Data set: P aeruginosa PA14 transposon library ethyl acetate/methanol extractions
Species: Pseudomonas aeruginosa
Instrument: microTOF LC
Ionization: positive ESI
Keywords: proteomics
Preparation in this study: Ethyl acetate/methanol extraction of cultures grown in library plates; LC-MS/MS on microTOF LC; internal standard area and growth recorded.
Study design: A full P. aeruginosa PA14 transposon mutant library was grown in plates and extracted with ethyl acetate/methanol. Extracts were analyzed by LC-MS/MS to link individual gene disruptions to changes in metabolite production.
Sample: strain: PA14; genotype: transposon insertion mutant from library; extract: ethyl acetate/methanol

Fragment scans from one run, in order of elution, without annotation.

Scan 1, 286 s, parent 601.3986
High (>30%) at m/z 288.1989, 314.2132.
Mid (10-30%) at m/z 289.2007, 315.2181.
Low (<10%) at m/z 216.1052, 286.1891, 290.2054, 296.2010, 298.2177, 312.1950, 313.2072, 316.2172, 544.2718.

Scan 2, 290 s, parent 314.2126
High (>30%) at m/z 159.0677, 172.0757, 175.0613, 314.2114.
Mid (10-30%) at m/z 158.0585, 184.0747, 188.0694, 198.0923.
Low (<10%) at m/z 144.0439, 146.0599, 160.0726, 162.0533, 173.0811, 174.0571, 176.0712, 185.0817, 186.0882, 196.0766, 216.1025, 224.1010, 296.1999, 312.2047.

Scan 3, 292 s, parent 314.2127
High (>30%) at m/z 159.0687, 314.2141.
Mid (10-30%) at m/z 160.0737, 172.0762, 175.0631, 184.0751, 198.0916.
Low (<10%) at m/z 146.0595, 158.0606, 162.0558, 173.0793, 174.0560, 176.0665, 185.0829, 186.0896, 188.0723, 196.0771, 202.0834, 210.0940, 212.1034, 216.1038, 296.2007.

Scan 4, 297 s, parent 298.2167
High (>30%) at m/z 298.2170.
Mid (10-30%) at m/z 159.0667, 172.0744, 184.0757.
Low (<10%) at m/z 131.0788, 146.0569, 158.0624, 160.0726, 168.0808, 172.8601, 173.0811, 182.0883, 183.0677, 185.0858, 186.0890, 192.0533, 198.0898, 199.0990, 200.1098, 224.0970, 226.1260, 296.2004.

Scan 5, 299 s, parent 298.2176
High (>30%) at m/z 159.0690, 184.0750, 298.2169.
Mid (10-30%) at m/z 172.0753, 185.0845.
Low (<10%) at m/z 117.0554, 120.0465, 145.0479, 160.0675, 161.0757, 168.0798, 173.0819, 175.0626, 176.0676, 186.0890, 187.0908, 198.0942, 200.1057, 201.1869, 210.0929, 211.0904, 296.1972.

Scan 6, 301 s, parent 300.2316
High (>30%) at m/z 159.0684, 184.0764, 298.2180, 300.2325.
Mid (10-30%) at m/z 172.0768, 185.0834.
Low (<10%) at m/z 130.0657, 158.0647, 160.0722, 168.0798, 173.0831, 175.0643, 186.0898, 198.0887.

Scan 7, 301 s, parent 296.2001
High (>30%) at m/z 159.0706, 184.0754, 185.0823.
Mid (10-30%) at m/z 168.0830, 172.0780, 173.0841, 186.0901, 198.0929, 296.2003.
Low (<10%) at m/z 105.0307, 132.0880, 156.0758, 158.0602, 160.0724, 171.0551, 177.0421, 183.0680, 188.0644, 210.0917, 211.0966, 212.1099, 264.1213.

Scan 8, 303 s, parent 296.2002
High (>30%) at m/z 159.0683, 172.0755, 184.0754, 185.0844.
Mid (10-30%) at m/z 183.0665, 186.0911, 210.0907, 212.1063, 296.2004.
Low (<10%) at m/z 105.0436, 130.0663, 145.0531, 158.0584, 166.0730, 168.0821, 173.0784, 187.0862, 189.0442, 196.0736, 197.0855, 198.0901, 209.1112.

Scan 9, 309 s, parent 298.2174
High (>30%) at m/z 184.0751, 298.2169.
Mid (10-30%) at m/z 159.0691, 172.0751, 185.0829.
Low (<10%) at m/z 158.0624, 160.0735, 168.0813, 173.0818, 175.0701, 186.0893, 187.0927, 198.0918, 199.1028, 212.0992, 228.1352.

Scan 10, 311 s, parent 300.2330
High (>30%) at m/z 159.0679, 298.2177, 300.2337.
Mid (10-30%) at m/z 172.0766, 184.0754, 185.0833.
Low (<10%) at m/z 158.0569, 160.0707, 168.0820, 173.0830, 186.0887, 198.0916.

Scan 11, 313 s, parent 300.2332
High (>30%) at m/z 159.0690, 298.2176, 300.2341.
Mid (10-30%) at m/z 172.0763, 184.0761, 185.0848.
Low (<10%) at m/z 158.0587, 160.0728, 168.0819, 169.0833, 173.0829, 186.0913, 198.0933, 199.0960, 228.1394.

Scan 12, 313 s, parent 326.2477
High (>30%) at m/z 172.0749, 184.0765, 324.2308, 326.2477.
Mid (10-30%) at m/z 159.0670, 173.0822, 198.0915.
Low (<10%) at m/z 130.0667, 146.0249, 160.0738, 168.0836, 171.0634, 183.0698, 185.0833, 186.0900, 190.0307, 199.0959, 200.1031, 202.0762, 210.0922, 212.1013, 310.2212.

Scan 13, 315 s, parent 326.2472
High (>30%) at m/z 172.0741, 198.0906, 324.2328, 326.2480.
Mid (10-30%) at m/z 159.0721, 175.0611, 184.0727, 185.0828.
Low (<10%) at m/z 146.0319, 158.0569, 160.0672, 168.0789, 173.0785, 182.0932, 183.0659, 186.0900, 190.0317, 199.0926, 200.1074, 210.1019, 212.1093, 310.2217.

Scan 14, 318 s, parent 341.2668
High (>30%) at m/z 159.0674, 160.0731, 172.0763, 175.0666, 184.0759, 196.0753, 198.0963, 238.1294.
Mid (10-30%) at m/z 120.0469, 162.0485, 171.0635, 173.0834, 183.0633, 186.0543, 197.0861, 199.0899, 201.1118, 212.1089, 214.0948, 216.1007, 258.1576, 322.2093.

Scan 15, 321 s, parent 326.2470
High (>30%) at m/z 172.0753, 324.2336, 326.2481.
Mid (10-30%) at m/z 159.0681, 184.0741.
Low (<10%) at m/z 145.0518, 146.0615, 160.0768, 173.0827, 174.0849, 183.0684, 185.0812, 186.0920, 187.0956, 190.0329, 196.0795, 198.0917, 199.0940, 200.1100, 210.0902, 224.1056, 225.1187.

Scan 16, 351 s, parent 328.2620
High (>30%) at m/z 184.0757, 326.2485, 328.2606.
Mid (10-30%) at m/z 159.0654, 172.0696, 190.0272.
Low (<10%) at m/z 77.0423, 128.0534, 146.0287, 168.0794, 173.0701, 186.0764, 188.0815, 191.0302, 199.0952, 206.0258, 228.1448, 245.1147, 255.0327, 255.1243, 287.1107, 315.0294.

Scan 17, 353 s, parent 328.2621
High (>30%) at m/z 159.0739, 160.0669, 172.0670, 180.0206, 189.1239, 199.1139, 200.0735, 289.1566, 326.2496.
Mid (10-30%) at m/z 175.0634.

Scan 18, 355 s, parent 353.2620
High (>30%) at m/z 159.0696, 172.0739.
Mid (10-30%) at m/z 173.0871, 184.0738, 186.0981, 198.0952, 202.0295, 228.1454, 336.3195.

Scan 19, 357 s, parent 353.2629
High (>30%) at m/z 172.0711, 184.0704.
Mid (10-30%) at m/z 155.9958, 159.0647, 173.0780, 198.0979, 321.3051.

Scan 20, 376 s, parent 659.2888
High (>30%) at m/z 659.2870.
Mid (10-30%) at m/z 605.8161.
Low (<10%) at m/z 286.1718, 361.1570, 391.1797, 582.2432, 655.8578.

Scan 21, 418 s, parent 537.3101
High (>30%) at m/z 537.3083.
Mid (10-30%) at m/z 270.1844, 535.3436.
Low (<10%) at m/z 288.2135, 303.2070, 314.2720, 327.1129, 454.2096, 467.1791, 496.3177, 498.5069.

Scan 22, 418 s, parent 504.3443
High (>30%) at m/z 504.3496.
Mid (10-30%) at m/z 277.1648, 284.1698, 378.2118, 379.2260, 403.2448, 416.2359, 431.2637.
Low (<10%) at m/z 119.0849, 186.0664, 191.1095, 218.9676, 274.1804, 276.1195, 280.1014, 292.1367, 294.1967, 296.2110, 317.7848, 362.1996, 402.2373, 430.2715.

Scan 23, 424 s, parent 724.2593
High (>30%) at m/z 683.2331, 684.2343, 685.2302.
Mid (10-30%) at m/z 667.2003, 686.2314.
Low (<10%) at m/z 226.9527, 333.0305, 351.0595, 359.0422, 361.0451, 377.0570, 399.0756, 401.0525, 415.1095, 417.1035, 433.1140, 493.1458, 611.1223, 627.1683, 668.2136, 668.4154, 669.2053.

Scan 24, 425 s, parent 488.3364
High (>30%) at m/z 159.0761, 204.1364, 276.1047, 305.1414, 319.1840, 356.2197, 361.2056, 362.2115, 363.2157, 364.2162, 402.2503, 416.2501, 417.2555, 485.3875.

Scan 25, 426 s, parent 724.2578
High (>30%) at m/z 683.2293, 684.2332, 685.2289.
Mid (10-30%) at m/z 667.1934.
Low (<10%) at m/z 241.1882, 287.1857, 333.0296, 335.0264, 336.0842, 359.0544, 381.0588, 385.1009, 399.0615, 403.1062, 416.1094, 449.1199, 628.1856, 629.1644, 668.1915, 669.2157, 686.2411, 721.3644.

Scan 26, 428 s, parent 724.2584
High (>30%) at m/z 683.2343, 685.2298.
Mid (10-30%) at m/z 667.2026, 684.2385.
Low (<10%) at m/z 226.9536, 279.1120, 333.0372, 359.0412, 360.0589, 381.0803, 399.0759, 415.1094, 417.1093, 433.1217, 611.1506, 613.1463, 627.1667, 668.2062, 669.2063, 670.1951, 686.2313, 687.2171.

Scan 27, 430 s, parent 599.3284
High (>30%) at m/z 599.3293.
Mid (10-30%) at m/z 260.1653.
Low (<10%) at m/z 186.0568, 218.1016, 255.2476, 258.1684, 259.1628, 261.1721, 270.1854, 271.1921, 282.1116, 286.1856, 312.1875, 313.0879, 314.2218, 315.2066, 340.1651, 351.1265, 371.1966, 387.2704, 427.3429, 596.1704.

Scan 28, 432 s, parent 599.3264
High (>30%) at m/z 599.3253.
Mid (10-30%) at m/z 260.1638.
Low (<10%) at m/z 205.0024, 228.1448, 235.0512, 258.1507, 258.9668, 261.1667, 262.1699, 269.1376, 272.1786, 286.1826, 288.1885, 313.0927, 315.2254, 328.2320, 343.2508, 359.6927, 419.3020, 483.3392, 501.3286, 592.1507.

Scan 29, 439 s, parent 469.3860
High (>30%) at m/z 311.2926, 469.3822.
Mid (10-30%) at m/z 368.3590.
Low (<10%) at m/z 133.1005, 197.9724, 312.3148, 328.3210, 387.3813, 428.7517, 431.3366, 439.3220.

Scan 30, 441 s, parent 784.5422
High (>30%) at m/z 122.0973, 123.0957.
Mid (10-30%) at m/z 124.0893, 495.2668, 551.3286.
Low (<10%) at m/z 125.0853, 439.2175, 607.3954, 781.4283.

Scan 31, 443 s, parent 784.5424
High (>30%) at m/z 122.0993.
Mid (10-30%) at m/z 123.0898, 124.1031.
Low (<10%) at m/z 439.1895, 495.2766, 607.3867, 608.4144, 782.4775.

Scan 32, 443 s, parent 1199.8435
High (>30%) at m/z 537.3963, 538.3978.
Mid (10-30%) at m/z 685.4326.
Low (<10%) at m/z 539.3968, 686.4395.

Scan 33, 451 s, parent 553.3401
High (>30%) at m/z 497.2828, 550.6251, 551.6268.
Mid (10-30%) at m/z 441.2111, 498.2724.
Low (<10%) at m/z 226.9619, 258.1465, 266.1653, 273.1677, 286.1790, 288.2022, 297.9354, 298.3458, 300.3387, 328.1854, 348.2520, 497.9513, 499.2839, 515.2961, 551.3840.

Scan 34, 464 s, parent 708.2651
High (>30%) at m/z 667.2407, 668.2439, 669.2369.
Mid (10-30%) at m/z 651.2122, 670.2367.
Low (<10%) at m/z 299.0265, 301.0202, 315.0572, 317.0421, 333.0543, 335.0646, 383.0843, 415.1064, 433.1181, 463.0643, 477.1749, 652.2151, 653.2011, 667.7497, 668.7455, 685.2496, 687.2552.

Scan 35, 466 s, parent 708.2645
High (>30%) at m/z 667.2388, 668.2413, 669.2328.
Mid (10-30%) at m/z 299.0245, 317.0387, 333.0575, 433.1234, 651.2124, 653.2037, 670.2313.
Low (<10%) at m/z 315.0581, 383.0880, 399.0810, 415.1109, 417.1192, 435.1176, 595.1533, 611.1736, 652.2092, 671.2309, 685.2606, 686.2555.

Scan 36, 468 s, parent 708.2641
High (>30%) at m/z 667.2366, 668.2442, 669.2327.
Mid (10-30%) at m/z 299.0284, 317.0490, 333.0543, 651.2021, 670.2260, 685.2417.
Low (<10%) at m/z 155.0823, 277.0171, 280.2729, 286.1833, 303.2300, 319.0114, 415.0981, 423.0183, 533.2289, 595.1395, 652.2093, 653.1943, 671.2196.

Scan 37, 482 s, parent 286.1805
High (>30%) at m/z 175.0617, 186.0567, 286.1838.
Mid (10-30%) at m/z 146.0628, 188.0715.
Low (<10%) at m/z 130.0637, 132.0444, 145.0426, 147.0690, 159.0698, 162.0566, 174.0547, 176.0685, 184.0766, 187.0579, 189.0892, 198.0920, 199.1051, 200.0719, 201.0791, 203.0912, 214.0820.

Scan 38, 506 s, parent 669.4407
High (>30%) at m/z 669.4388.
Mid (10-30%) at m/z 158.9637, 272.1895, 283.2650, 286.1780, 407.2648.
Low (<10%) at m/z 226.9529, 252.8898, 288.1942, 289.1994, 311.3338, 312.2980, 453.3004, 491.3605, 497.2132, 536.3354, 601.4320, 631.4031, 667.6417.
